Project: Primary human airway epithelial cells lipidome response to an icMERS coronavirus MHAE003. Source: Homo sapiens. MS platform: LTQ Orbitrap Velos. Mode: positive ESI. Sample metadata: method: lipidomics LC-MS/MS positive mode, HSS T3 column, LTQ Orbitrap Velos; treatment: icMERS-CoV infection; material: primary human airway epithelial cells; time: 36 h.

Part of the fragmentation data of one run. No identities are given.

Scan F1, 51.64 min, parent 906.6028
888.465|999
281.300|798
862.587|733
577.647|655
727.855|563
712.934|537
355.239|526
466.549|471
805.861|462
620.488|458
308.216|446
770.683|432
435.363|387
720.975|359
606.635|337
818.857|334
753.761|331
310.167|326
515.754|313
889.952|308
194.952|300
889.148|289
331.398|286
447.537|272
794.736|267
429.205|264
482.531|263
666.532|257

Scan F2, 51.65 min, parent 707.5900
184.073|999
186.078|436
185.077|417
187.081|112
125.000|31

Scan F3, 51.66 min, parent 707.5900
184.128|999
186.127|566
185.121|520
688.702|200
689.843|191
187.053|156
651.739|25

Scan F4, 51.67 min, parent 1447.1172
927.849|999
744.783|804
703.827|533
758.857|87
717.902|36
928.795|31
702.976|22

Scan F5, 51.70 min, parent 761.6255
576.787|999
184.179|853
744.004|442
744.810|200
620.812|199
577.787|138
667.860|99
396.766|95
355.284|84
742.877|83
649.067|77
605.426|75
700.847|66
370.448|55
431.487|48
632.114|47
704.273|46
727.529|46
357.100|43
716.011|35
324.705|32
609.819|31
653.737|31
436.997|29
362.792|28
693.613|26
187.184|25
731.236|22

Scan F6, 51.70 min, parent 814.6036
629.837|999
184.146|258
756.934|200
628.868|177
796.801|149
627.802|110
754.903|55
665.271|40
474.573|35
534.232|35
563.961|30
758.294|29
501.671|28
797.877|28
673.801|28
702.840|27
678.709|27
601.732|26
398.739|23
604.707|23
550.587|21
591.050|21
526.771|21
186.114|20
727.658|20

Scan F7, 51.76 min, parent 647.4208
591.360|999
647.422|856
535.297|526
479.235|60

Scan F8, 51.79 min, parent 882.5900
864.940|999
603.840|382
871.335|364
824.923|346
770.923|256
850.795|253
806.909|235
308.797|227
558.573|221
577.768|183
725.150|180
866.073|174
863.995|172
605.813|151
622.839|151
769.911|148
869.587|142
311.293|142
742.936|137
575.746|132
524.616|128
702.823|127
744.060|126
822.723|121
823.764|118
553.765|114
546.212|107
586.866|106

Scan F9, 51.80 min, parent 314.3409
314.342|999
296.331|60

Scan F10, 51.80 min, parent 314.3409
272.299|999
258.293|412
215.271|353
120.080|303
299.184|288
211.270|269
257.306|250
99.050|217
228.764|167
197.163|149
251.033|140
81.117|135
292.149|133
138.082|93
227.284|81
202.109|51

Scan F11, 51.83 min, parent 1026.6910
540.700|999
864.852|467
702.769|282
522.691|181
1009.002|49
702.148|46
863.718|41
915.070|29
541.563|22

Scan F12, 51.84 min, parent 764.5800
579.727|999
578.785|195
577.777|147
706.730|104
623.694|33
580.600|27

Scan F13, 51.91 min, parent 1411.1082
706.780|999
720.759|137
890.889|107
891.930|105
889.894|103
707.766|101
704.840|78
705.884|61
708.758|58
703.854|31
1353.404|27
892.966|22

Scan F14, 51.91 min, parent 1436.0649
730.750|999
706.787|966
731.734|391
707.754|352
744.783|152
720.765|118
745.780|67
913.913|60
889.897|59
721.734|55
914.870|46
1377.421|39
1378.381|36
705.884|29
732.750|22
916.950|21

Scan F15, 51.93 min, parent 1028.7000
541.731|999
542.713|898
866.918|890
540.691|628
704.789|394
866.075|299
524.667|262
703.767|245
523.750|185
1011.018|145
865.218|130
702.701|128
522.823|118
916.062|63
917.083|42
993.708|35
868.208|31
971.157|27
757.525|22
525.653|21
869.226|20

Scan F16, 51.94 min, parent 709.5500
184.073|999
185.077|323
186.078|225
125.000|57
187.081|22

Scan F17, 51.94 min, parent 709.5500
184.158|999
185.135|408
186.116|179
186.827|33

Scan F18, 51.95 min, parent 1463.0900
756.777|999
706.766|805
757.781|410
707.755|333
770.805|137
720.750|119
731.768|73
771.897|60
939.902|56
732.817|51
721.824|48
1404.438|46
1403.462|43
940.967|42
889.808|39
730.727|35
706.149|32

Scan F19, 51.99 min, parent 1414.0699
707.729|999
706.777|880
708.719|216
721.757|155
720.737|141
890.873|66
1354.344|48
889.817|42
722.766|36
1355.347|26
891.851|25

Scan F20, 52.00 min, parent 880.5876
556.741|999
862.714|621
768.010|435
823.017|341
624.693|296
663.726|284
820.608|259
863.870|225
623.759|194
638.793|193
706.647|184
768.968|179
722.124|159
710.885|147
639.620|141
601.775|138
781.892|136
844.944|136
248.297|129
614.161|121
845.937|119
816.877|118
630.714|117
762.835|113
832.786|113
361.982|107
648.733|105
513.540|97

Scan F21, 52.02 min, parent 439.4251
115.152|999
171.212|616
185.222|571
153.184|135
171.910|52
201.232|50
383.445|47
410.665|34
422.693|28
154.197|26

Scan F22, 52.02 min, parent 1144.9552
708.100|999
1130.207|864
1128.384|703
1006.309|675
312.333|558
1127.156|524
1029.325|511
991.118|489
1033.035|452
749.244|315
580.577|307
820.601|302
456.653|287
583.370|269
1073.141|243
461.159|237
309.060|214
979.085|214
845.513|197
884.946|196
644.039|179
810.680|166
519.219|152
272.263|133
1047.130|132
567.517|124
986.690|122
837.351|101

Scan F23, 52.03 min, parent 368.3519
368.357|999
100.076|386
102.091|134
97.101|33
95.086|20
111.117|16
109.101|14
128.107|12
284.294|12

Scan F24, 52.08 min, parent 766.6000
184.073|999
146.982|578
583.469|489
561.487|216
129.054|116
377.270|75
486.970|71
581.546|71
93.069|70
751.364|64
134.938|62
137.094|62
239.090|59
616.844|57
182.976|50

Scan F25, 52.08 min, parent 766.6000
707.707|999
708.743|923
748.759|209
625.758|200
583.663|175
749.784|140
581.738|124
706.963|119
390.458|64
580.740|59
668.544|57
184.226|56
579.770|56
624.666|45
421.355|29
578.769|28
608.620|28
734.824|26
721.270|26
603.759|23
674.552|22
691.981|21

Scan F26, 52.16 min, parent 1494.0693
787.817|999
706.804|973
786.947|775
788.870|686
707.677|634
721.774|328
801.677|274
803.025|193
791.921|174
708.673|139
971.004|133
784.841|133
1032.335|123
764.913|115
785.828|106
890.799|103
1476.387|101
1434.484|101
1303.057|96
731.772|94
730.795|86
1433.778|86
709.657|84
733.043|83
946.118|82
722.799|77
972.023|75
968.130|74

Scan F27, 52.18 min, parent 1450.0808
744.789|999
706.768|761
758.827|122
720.799|119
889.817|60
927.947|52
1391.407|47
707.455|35
745.786|23

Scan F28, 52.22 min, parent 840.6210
655.757|999
709.836|461
184.131|311
708.760|257
823.000|222
654.849|192
782.867|150
707.778|149
728.848|125
700.043|70
728.021|57
781.812|56
822.262|53
823.842|48
585.779|47
764.847|45
784.590|45
707.043|39
587.757|33
600.465|32
712.730|31
470.683|28
653.809|28
726.847|28
821.102|25
628.142|25
780.827|24
474.549|23

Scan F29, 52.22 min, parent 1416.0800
184.073|999
185.077|218
186.077|108
125.000|37
708.545|26

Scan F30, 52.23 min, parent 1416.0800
707.771|999
708.747|990
709.732|563
706.748|409
722.762|171
721.747|144
723.773|88
710.771|83
891.854|73
720.783|65
890.854|54
1356.374|54
892.851|43
889.927|24

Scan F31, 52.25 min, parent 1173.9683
706.842|999
1062.314|681
1156.684|449
1144.474|334
1043.359|305
1114.444|273
776.206|271
468.807|240
1058.467|230
1032.242|221
561.659|215
914.108|212
1142.079|197
641.524|195
487.043|192
971.078|191
456.692|173
1127.912|173
329.274|172
831.884|171
809.828|171
983.747|169
846.840|166
1007.018|156
1020.157|145
604.489|144
467.202|128
634.580|125

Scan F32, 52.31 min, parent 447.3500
289.134|999
141.124|536
307.240|385
431.180|193
391.292|121
99.127|104
428.527|63
149.054|61
293.270|33
321.338|31
209.233|28
373.405|25
430.474|24
205.251|24

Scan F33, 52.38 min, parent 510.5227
492.683|999
493.599|133
454.332|57
491.756|36
465.656|23
450.680|23

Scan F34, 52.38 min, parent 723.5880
340.321|999
184.073|375
184.169|183
723.588|138
302.196|134
102.091|127
283.263|106
202.107|104
623.499|102
123.117|93
366.336|70
583.466|37
185.077|35
162.076|34
324.217|34
422.400|29

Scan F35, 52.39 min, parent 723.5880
623.709|999
184.186|303
705.809|247
302.315|211
583.738|139
625.808|117
663.701|116
706.760|97
704.892|92
667.718|68
540.671|55
341.274|44
664.807|40
609.941|34
677.808|34
202.243|33
678.733|31
662.791|29
666.799|28
649.709|28
539.763|27
582.666|27
581.503|27
597.526|24
611.656|24
659.798|23
538.833|23
185.188|22

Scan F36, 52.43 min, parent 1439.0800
732.791|999
706.776|866
707.753|408
733.748|377
746.796|139
720.749|117
915.889|60
747.768|59
721.803|57
731.878|52
889.842|47
1379.383|43
1380.483|38
708.818|35
730.967|32
890.847|25
916.924|24

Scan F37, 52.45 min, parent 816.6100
631.796|999
184.144|360
630.812|168
629.789|112
798.862|107
731.691|66
561.720|46
184.896|25
758.916|24
632.824|23

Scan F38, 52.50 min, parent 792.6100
607.729|999
774.775|713
605.722|471
606.777|366
707.835|189
733.761|186
651.759|178
184.162|174
734.781|130
647.562|126
522.582|118
609.667|92
604.909|89
608.367|89
760.968|85
775.963|79
633.761|78
616.672|74
634.793|62
749.775|59
509.608|55
756.940|53
573.752|52
603.955|52
650.723|50
493.570|49
746.845|48
721.476|45

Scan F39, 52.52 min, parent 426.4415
408.419|999
366.373|115
396.418|99
398.432|55
97.101|34
338.378|33
296.329|30
142.123|28
154.923|27
288.694|24
207.992|23
300.334|23
366.010|22
168.825|21
232.861|21

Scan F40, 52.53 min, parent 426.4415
396.654|999
382.335|241
366.676|164
365.437|161
340.397|157
327.662|150
372.212|130
308.900|116
352.700|116
125.158|108
149.158|102
324.752|99
288.288|97
102.138|96
418.093|93
394.252|91
109.113|82
384.787|76
173.126|72
261.311|67
362.381|67
330.408|66
302.967|62

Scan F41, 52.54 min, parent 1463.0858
732.777|999
733.764|343
746.791|150
915.900|60
747.809|52
757.793|45
707.791|37
758.887|32
916.904|28
708.810|27
756.803|24
734.550|23
706.785|22
1405.453|21
1406.422|21

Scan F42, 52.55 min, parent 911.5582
651.761|999
283.135|476
629.786|263
669.773|50
650.863|33
283.960|27
740.758|23

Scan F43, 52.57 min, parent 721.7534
184.073|999
368.388|194
185.076|157
186.077|104
354.371|35
198.089|30
245.153|28
551.356|25

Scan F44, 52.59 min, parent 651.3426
634.397|999
322.203|302
595.565|122
594.593|86
632.850|77
593.677|25
591.727|20

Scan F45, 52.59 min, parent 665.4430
184.073|999
352.393|189
665.436|134
412.448|117
185.076|115
497.273|95
496.263|75
355.371|67
548.188|49
407.151|47
515.694|39
205.025|39

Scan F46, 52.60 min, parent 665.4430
609.574|999
647.762|899
184.121|428
646.677|405
608.592|291
648.710|190
607.771|145
630.776|135
553.621|99
619.801|93
605.655|90
629.796|78
524.776|72
577.613|69
552.599|67
604.757|61
656.326|48
425.385|46
522.974|45
633.707|45
606.638|43
590.837|39
587.796|38
341.423|37
620.727|36
623.722|32
563.659|32
591.758|31

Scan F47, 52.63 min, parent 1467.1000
733.825|999
734.775|671
732.836|562
747.809|152
735.747|102
748.801|86
916.914|69
746.785|64
1407.384|52
917.893|42
915.922|24

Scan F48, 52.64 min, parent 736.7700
184.073|999
186.078|442
185.077|438
187.081|106
125.000|27
188.082|21

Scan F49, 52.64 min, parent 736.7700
184.100|999
186.141|514
185.116|430
595.776|158
187.123|138
693.719|33
188.153|33
718.854|31
551.711|27

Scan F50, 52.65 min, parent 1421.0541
732.762|999
688.719|910
689.747|448
733.768|376
746.829|285
916.049|165
703.826|75
706.912|73
714.942|62
702.748|57
747.760|54
871.867|53
690.625|48
720.607|39
872.929|37
1361.091|37
1403.034|36
916.975|34
890.217|31
707.854|27
857.139|26
1252.304|21
1362.509|20

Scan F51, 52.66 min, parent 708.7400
184.073|999
185.077|259
186.077|120
355.376|27
354.372|21
